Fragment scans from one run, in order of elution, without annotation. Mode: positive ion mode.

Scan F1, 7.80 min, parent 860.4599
210.1278	10
211.1339	100
212.1379	14
586.3152	1
587.3241	6
588.3304	3
860.4619	3

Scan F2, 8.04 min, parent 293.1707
94.9002	4
105.0664	3
130.9958	3
135.9313	2
166.0666	2
167.0048	3
173.0996	3
175.0863	4
184.0953	3
191.0944	2
196.1125	37
197.1177	100
198.1212	10
199.1209	3
206.0349	3
210.1304	10
211.1315	20
212.1324	11
220.1209	4
231.0457	3
233.1379	3
235.1373	4
236.1158	3
238.1450	3
246.1240	2
247.1252	3
248.1190	3
251.9181	3
252.1650	3
264.1277	4
265.1305	9
268.1544	3
277.0904	3
278.1914	3

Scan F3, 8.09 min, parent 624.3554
210.1275	2
211.1341	28
212.1361	4
329.9573	1
331.9532	2
333.9467	1
351.9590	2
393.9701	4
413.9763	2
415.9712	2
455.9861	4
457.9855	1
475.9922	4
477.9889	6
540.0050	15
541.0081	2
558.0167	5
622.0289	100

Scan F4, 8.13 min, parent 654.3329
104.1129	1
133.1017	2
147.1128	5
148.1195	2
159.0778	2
161.1340	1
189.1630	2
195.1192	1
197.0124	1
211.1345	2
239.0380	1
260.9924	2
283.1148	1
337.0237	13
338.0214	2
351.1783	1
355.0318	1
376.2032	1
393.0867	27
394.0938	3
411.0898	1
420.2967	1
449.1511	2
469.1165	7
525.1797	23
526.1845	7
527.1870	2
581.2437	100
581.3542	2
582.1848	1
582.2455	33
583.2424	5
585.2310	1
637.3033	46
638.3091	20
639.3226	2

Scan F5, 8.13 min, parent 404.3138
83.0470	3
117.9555	3
118.9690	3
121.0678	4
131.0457	3
137.0014	4
140.9966	3
143.0860	5
148.9616	5
150.9589	4
152.0829	4
154.9954	3
160.0492	3
163.0135	4
168.9812	3
170.9971	3
172.9894	3
174.9893	4
176.1128	3
185.0120	3
187.0112	5
189.1662	5
190.9977	4
202.0129	3
211.0216	3
212.9993	3
219.0621	4
225.0510	4
247.9334	5
263.0808	4
285.9460	4
299.1044	4
353.9476	3
361.1942	3
402.4944	3
404.3132	100

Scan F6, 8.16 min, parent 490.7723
107.0902	3
108.0812	4
145.1010	5
170.0415	3
176.1582	3
183.1034	5
184.9479	3
187.8796	3
196.1102	9
197.1186	19
201.0166	3
203.0207	3
207.9465	3
210.1259	7
211.1356	100
212.1352	11
248.0906	3
268.0627	3
270.8620	4
293.1315	3
324.1889	3
339.6808	3
341.2040	3
346.1917	5
346.6918	13
347.2001	7
347.6929	5
348.4023	3
381.2871	3
398.1647	3
400.1778	3
420.4048	3
472.2553	3
482.2521	47
483.2558	22
484.2644	4

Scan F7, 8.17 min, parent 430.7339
135.1323	1
155.0836	2
156.0329	1
165.0891	2
182.0955	3
196.1108	4
197.1180	100
198.1220	12
199.1262	1
202.0415	1
207.1021	4
223.1498	1
234.0931	6
235.0972	58
235.1346	2
236.0998	10
237.1120	3
277.1066	1
317.1738	1
345.1698	3
380.1486	3
413.1916	1
428.3151	1

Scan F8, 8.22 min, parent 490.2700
166.0749	1
195.1036	2
196.1114	3
197.1177	9
198.1262	2
210.1283	13
211.1340	100
212.1375	16
213.1380	2
221.1213	2
274.1418	2
335.2104	2
346.1900	3
346.6965	1
353.2015	4
353.7012	14
354.1647	1
354.2056	10
354.7048	2
385.1933	1
412.1709	3
413.1797	2
436.2491	6
437.2520	2
438.2563	2

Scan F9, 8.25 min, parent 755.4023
146.9835	1
181.0986	2
182.1063	15
183.1139	24
184.1169	5
191.0928	3
212.1188	14
213.1247	57
214.1283	9
215.1324	1
326.1510	3
327.1523	2
358.1790	1
359.1832	1
466.2422	1
467.2438	18
468.2501	100
469.2523	26
470.2565	8
551.5007	1
573.4907	2
697.4762	1

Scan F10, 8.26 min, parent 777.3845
118.0837	1
131.0155	1
151.1151	1
177.0776	1
184.0755	4
190.1743	1
195.1018	1
196.1112	1
197.1191	4
198.1246	1
207.1021	1
210.1214	1
211.1364	2
214.1280	1
241.0258	1
249.0944	1
258.9232	1
310.0753	1
401.3586	1
461.6787	1
469.2583	1
470.2592	2
489.3173	1
492.2519	1
503.3351	2
504.3364	1
510.1138	1
523.2808	1
523.3130	1
526.3815	1
527.3082	1
575.0491	1
580.0945	1
775.3607	1
775.6329	1
777.3846	100

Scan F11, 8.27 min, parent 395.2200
116.9747	10
131.0021	21
134.9948	11
140.9858	15
142.9993	10
144.9951	11
145.0161	18
146.9955	9
148.9632	25
155.0303	10
156.9812	10
157.0147	19
158.9777	8
158.9960	13
160.9903	14
167.0351	16
171.0000	27
171.0302	10
173.0096	29
174.9906	100
176.9866	30
185.0092	24
187.0192	9
189.0052	55
191.0006	25
191.0161	17
193.0160	10
195.0655	15
199.0270	13
203.0228	22
219.0305	10
313.1631	14
325.1505	19
327.1629	8
330.1792	8
367.2014	9

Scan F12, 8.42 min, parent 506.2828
195.1023	2
196.1127	6
197.1181	38
198.1214	10
209.1243	1
210.1270	17
211.1346	100
212.1381	15
213.1424	1
283.1525	2
362.7065	2
442.2537	2
495.2662	1
496.2704	18
497.2796	5
498.2767	2
499.2824	1

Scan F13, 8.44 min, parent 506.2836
195.1024	1
196.1106	7
197.1177	41
198.1219	10
209.1222	2
210.1263	24
211.1338	100
212.1358	12
213.1421	2
229.9070	1
237.9869	1
283.1580	1
306.2405	1
325.2540	1
362.7151	1
391.2838	1
442.2574	2
452.4058	1
495.2599	2
496.2677	15
497.2758	6
498.2736	1
503.3678	3

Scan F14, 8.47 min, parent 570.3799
196.1103	5
197.0441	1
197.1178	46
198.1206	4
210.1263	6
211.1346	100
212.1369	22
244.1336	2
263.1864	3
555.3470	1
570.3784	28

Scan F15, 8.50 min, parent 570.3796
93.0705	7
117.0597	4
183.1054	5
196.1146	9
197.1169	52
198.1238	6
206.1024	4
209.0151	4
210.1301	22
211.1332	100
212.1395	19
225.1093	4
250.9809	5
263.2124	5
269.0696	5
273.1890	5
280.0913	7
294.9317	4
323.0540	4
362.1960	4
375.2127	4
408.6674	4
421.2732	4
435.7209	5
448.9318	4
515.3860	4
550.3165	5
555.4296	5
568.3584	4
570.3818	21

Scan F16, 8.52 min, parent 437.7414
195.1034	2
196.1101	2
197.1178	1
207.1022	3
210.1282	9
211.1341	100
212.1379	16
213.1410	2
234.0936	4
235.0979	49
236.1006	9
237.1127	4
238.1156	1
317.1761	2
345.1725	2
346.1730	1
380.1510	2

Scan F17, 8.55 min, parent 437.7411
195.1031	1
196.1102	2
197.1151	2
207.1021	4
210.1279	12
211.1336	100
212.1370	12
213.1429	1
234.0922	6
235.0978	44
236.1021	9
237.1137	3
345.1696	1
380.1548	1
412.1719	1

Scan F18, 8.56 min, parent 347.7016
117.0767	3
128.0673	2
133.9740	2
148.0737	2
155.0903	2
163.9609	2
172.0370	2
182.0995	2
184.1266	2
185.1240	2
195.8490	2
196.1124	29
197.1189	100
198.1235	14
210.1276	21
210.2076	2
211.1332	72
212.1383	9
214.1513	2
221.1235	2
223.0910	3
239.1214	2
254.1390	2
259.1503	2
270.1229	2
312.1611	7
314.1726	2
315.1917	2
327.1855	5
339.1519	5
340.1891	3

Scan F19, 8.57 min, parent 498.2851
134.0970	1
137.0743	1
146.0571	1
151.1476	1
162.9096	1
164.1106	1
183.1107	2
192.1018	17
193.1056	1
195.1005	2
196.1109	2
197.1166	4
207.0528	1
210.1291	9
211.1342	100
212.1369	15
213.1371	2
235.0979	2
237.1150	1
238.1479	2
267.1198	1
273.1705	5
274.1907	1
327.1878	1
328.1943	1
335.2115	28
336.2176	5
356.1893	3
420.2462	1
428.7691	1
437.2599	2
438.2662	17
439.2697	5
440.2711	1
455.7392	1
496.2717	5

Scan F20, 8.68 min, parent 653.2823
99.0262	13
123.1386	6
125.0935	6
147.1151	22
148.1217	10
161.9716	7
195.0583	6
197.0005	12
239.0481	8
257.0714	7
257.1046	6
273.0327	10
289.9732	6
326.9223	6
329.0967	36
337.1080	6
353.0013	47
385.1470	8
399.1303	6
409.0605	40
410.0667	23
411.0630	8
429.0322	6
467.1349	9
481.2311	5
485.0900	23
510.7295	6
541.1624	54
542.1622	19
543.1641	6
547.4221	6
597.2247	100
598.2275	30
599.2320	11
601.6422	6
653.2864	48

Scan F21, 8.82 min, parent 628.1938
167.0574	11
168.0546	5
223.0632	39
224.0630	17
225.0430	26
226.0443	6
227.0202	8
241.0751	6
266.9964	15
268.0009	6
268.9776	11
269.9825	8
281.0484	20
285.0086	37
286.0078	15
297.0799	8
299.0615	44
300.0666	18
301.0602	19
303.0218	14
341.0142	10
355.0700	100
356.0718	28
357.0710	20
359.0327	19
360.0276	20
361.0341	7
371.1015	17
372.1033	10
373.0795	12
374.0720	6
429.0870	14
431.0910	5
558.0226	6
625.0577	5
626.0425	6

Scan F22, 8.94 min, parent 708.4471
180.9781	7
184.0736	7
197.1271	7
210.1302	18
211.1346	100
212.1331	10
245.1053	6
253.2226	5
269.1355	5
279.9930	5
300.2921	6
305.8188	6
307.2354	6
325.1938	6
350.7463	6
377.1957	5
383.1726	6
393.0303	6
433.2880	6
444.2850	6
498.2854	25
499.6619	5
537.5035	5
551.2466	5
567.3853	6
658.1357	6
668.9392	5
706.5276	7

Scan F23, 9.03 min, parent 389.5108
115.9667	4
121.0316	12
126.0908	5
129.0607	6
149.0231	100
151.0914	4
153.9795	6
162.1687	4
167.0390	8
174.9653	4
177.1246	4
185.0788	4
187.9873	3
208.9557	5
209.8912	4
225.0461	5
250.1054	5
299.0621	4
346.9966	4
348.1481	4
350.9477	4
355.8130	3
387.2263	8
387.2810	7

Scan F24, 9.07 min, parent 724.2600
101.0718	8
102.0816	1
122.0716	2
241.1997	1
359.0482	1
362.9708	2
381.0397	1
399.1032	1
403.1015	2
415.1150	2
433.1133	1
493.1521	1
495.0691	1
627.1724	3
628.1683	1
667.1942	5
669.2083	3
677.2244	1
683.2325	100
683.3168	3
684.2359	34
685.2283	51
686.2332	8
687.2213	2
701.2526	2

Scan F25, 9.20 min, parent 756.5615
86.0858	3
140.1028	3
150.0999	3
184.0761	12
190.9002	4
197.2238	2
211.1337	5
213.1397	2
257.2182	2
281.8477	3
284.8088	4
296.8211	3
312.0044	2
315.2231	3
447.0781	2
531.8756	2
534.8747	3
536.0193	3
551.5058	4
573.4926	5
697.4763	3
756.5583	100

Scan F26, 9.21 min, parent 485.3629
139.0576	4
163.8606	3
197.1196	12
226.8024	3
246.1128	5
275.2548	4
383.7834	4
386.8475	4
388.0350	3
467.3524	4
485.3598	100

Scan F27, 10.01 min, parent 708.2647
105.0735	2
190.0570	1
333.0324	2
333.0664	4
335.0631	2
343.0544	2
383.0786	1
385.0839	2
415.1322	2
433.1181	7
435.1230	2
461.0726	2
589.2966	2
611.1785	2
613.1615	2
629.2000	2
651.2067	10
652.2127	3
653.2064	7
654.2075	2
665.9640	2
667.2371	100
667.4756	2
667.7398	8
668.2408	47
668.4789	2
668.7421	6
668.8940	2
669.2396	46
669.7427	3
670.2371	13
671.2209	4
672.2145	2
685.2497	9
687.2479	5
689.2064	2

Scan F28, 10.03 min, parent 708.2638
162.9976	2
237.1901	2
247.0945	1
299.0210	2
299.0600	2
300.0318	2
317.0406	4
333.0334	3
335.0693	2
336.8142	1
361.0393	2
383.0963	3
399.0793	3
415.1195	3
417.1012	2
433.1229	4
434.1248	2
435.1164	2
611.1783	4
651.2070	11
652.2078	4
653.2064	6
667.2394	100
667.3646	5
667.7394	5
668.2396	39
668.7385	4
669.2382	48
670.2339	17
671.2192	7
685.2504	7
685.3666	1
686.2544	3
687.2536	7
688.2598	2
708.2690	3

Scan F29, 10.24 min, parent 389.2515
127.9423	8
184.8874	9
185.1337	6
189.0757	6
191.1780	5
287.1479	6
347.2279	7
373.2540	6
387.2335	24
387.2679	15
389.2495	100

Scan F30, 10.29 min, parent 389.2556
118.0836	7
134.0184	7
179.1063	6
185.0816	5
215.0446	8
233.8990	7
237.1070	6
271.9345	6
349.2083	6
387.2343	32
389.2504	100

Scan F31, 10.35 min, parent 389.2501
99.0859	6
115.9625	5
121.9540	6
163.0013	6
166.0480	10
175.0291	5
184.8930	7
203.0655	7
204.0521	5
229.1086	5
324.1071	5
344.1238	5
387.2388	31
387.2718	21
389.2513	100

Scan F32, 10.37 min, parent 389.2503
118.0849	6
172.0526	6
184.8911	10
189.0223	6
201.0612	5
227.0427	6
284.8165	8
331.9456	6
332.2092	5
387.0952	6
387.2383	23
387.2658	20
389.2534	100

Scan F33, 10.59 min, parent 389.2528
132.1026	9
132.9842	9
170.0476	6
184.8827	7
213.0115	8
228.0636	6
275.0473	5
387.1725	7
387.2318	25
387.2726	12
389.2513	100

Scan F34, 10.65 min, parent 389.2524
160.1104	6
171.0333	6
181.1092	6
215.0765	5
218.0236	6
220.0678	6
230.9967	6
261.1408	5
273.1737	5
287.1122	6
299.0372	5
341.2094	6
373.1694	6
387.1993	7
387.2329	27
387.2693	14
387.4264	5
387.4786	5
389.2499	100

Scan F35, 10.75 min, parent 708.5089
120.9891	2
161.0184	2
176.0640	2
188.0399	2
190.8987	2
236.0268	3
334.1628	2
374.1550	2
383.1442	3
392.8157	2
439.2039	11
440.2086	4
480.0186	2
495.2656	92
496.2690	22
497.2722	2
539.3595	2
551.3271	100
552.3340	32
553.3393	4
603.3956	2
607.3923	73
608.1532	2
608.3950	36
609.4017	7
663.4539	60
664.4597	21
665.4704	6
687.4547	2
708.5135	2

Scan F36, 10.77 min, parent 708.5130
142.8975	3
160.0334	3
166.1556	6
185.0370	3
206.8923	5
215.1808	5
218.0751	4
235.9669	4
307.1127	5
383.1152	4
439.2128	11
440.2006	11
495.2652	78
496.2645	24
496.3147	5
497.2855	4
551.3268	85
552.3297	42
553.3267	7
554.3433	5
577.2657	4
607.3900	100
608.3918	25
609.3974	6
663.4509	61
664.4586	39
665.4645	5
705.1339	4
706.4945	5

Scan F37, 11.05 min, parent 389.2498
130.1622	4
163.0493	4
184.8877	5
193.1563	4
196.0150	4
271.1377	4
287.0173	6
332.1614	5
370.2943	4
387.2348	23
387.2709	12
389.2514	100

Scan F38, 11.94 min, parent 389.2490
132.9842	5
162.0513	6
163.0477	5
241.0437	6
243.0102	4
257.9004	5
387.2059	5
387.2416	19
389.2513	100

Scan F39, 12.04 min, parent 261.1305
122.0704	6
122.0887	9
131.9622	5
139.1214	6
145.0575	7
148.0827	6
162.0742	6
163.0976	8
164.0730	5
174.1106	5
175.0942	6
177.0981	5
178.1419	6
191.1107	5
193.1250	8
199.1561	9
200.1007	6
203.0986	6
215.0927	5
219.1527	5
220.1533	5
221.1209	7
226.8837	5
234.1863	5
245.1513	5
261.1303	100

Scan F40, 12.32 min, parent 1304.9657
230.8883	2
373.1742	1
582.0089	1
602.0245	2
681.9536	4
683.9511	15
684.9619	2
685.9460	7
701.9601	100
702.9625	11
703.9594	41
704.9556	4
711.9570	10
712.9564	1
713.9549	4
714.9473	1
1119.0848	1
1264.4636	1
1300.7332	1
1304.9768	17

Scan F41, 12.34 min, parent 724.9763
110.0704	1
209.0999	2
268.1686	1
429.9374	1
560.9915	2
562.0139	1
573.9334	1
582.0156	11
587.8513	1
600.9445	1
602.0259	8
603.0276	2
622.0336	2
637.9513	4
639.9414	2
661.9383	1
661.9683	1
663.9448	5
666.8952	1
681.9575	13
682.9583	4
683.9485	26
684.9531	3
685.9468	7
691.9382	1
696.9830	1
701.9590	100
702.9671	14
703.9605	42
704.0548	1
704.9535	3
705.9796	2
711.9553	15
712.9507	1
713.9592	8
724.9761	4

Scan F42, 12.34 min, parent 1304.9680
622.0278	3
681.9524	3
683.9490	24
684.9614	1
685.9117	1
685.9564	6
686.9535	1
701.9614	100
702.9649	17
703.9608	43
704.9584	6
711.9519	12
713.9478	7
1209.2495	1
1304.9725	21

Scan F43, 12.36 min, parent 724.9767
230.8883	3
249.1012	2
250.9364	2
412.2258	2
540.0009	2
562.0043	2
573.9353	2
575.9172	1
582.0172	14
583.0177	4
584.2939	1
602.0298	8
604.2116	1
622.0276	3
637.9474	3
638.9530	2
639.9406	4
643.9369	2
661.9545	3
663.9562	4
665.9464	3
677.9637	2
681.9567	16
682.9566	2
683.9476	27
684.0430	2
684.9610	3
685.9506	6
701.9624	100
702.9623	14
703.9611	44
704.9693	4
705.9783	2
711.9545	16
713.9525	9
724.9789	3

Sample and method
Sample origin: Mus musculus
Instrument: impact
Extract: methanol-water (1:1)
Material: caecum tissue
Method: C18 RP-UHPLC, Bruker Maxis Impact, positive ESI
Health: healthy
Data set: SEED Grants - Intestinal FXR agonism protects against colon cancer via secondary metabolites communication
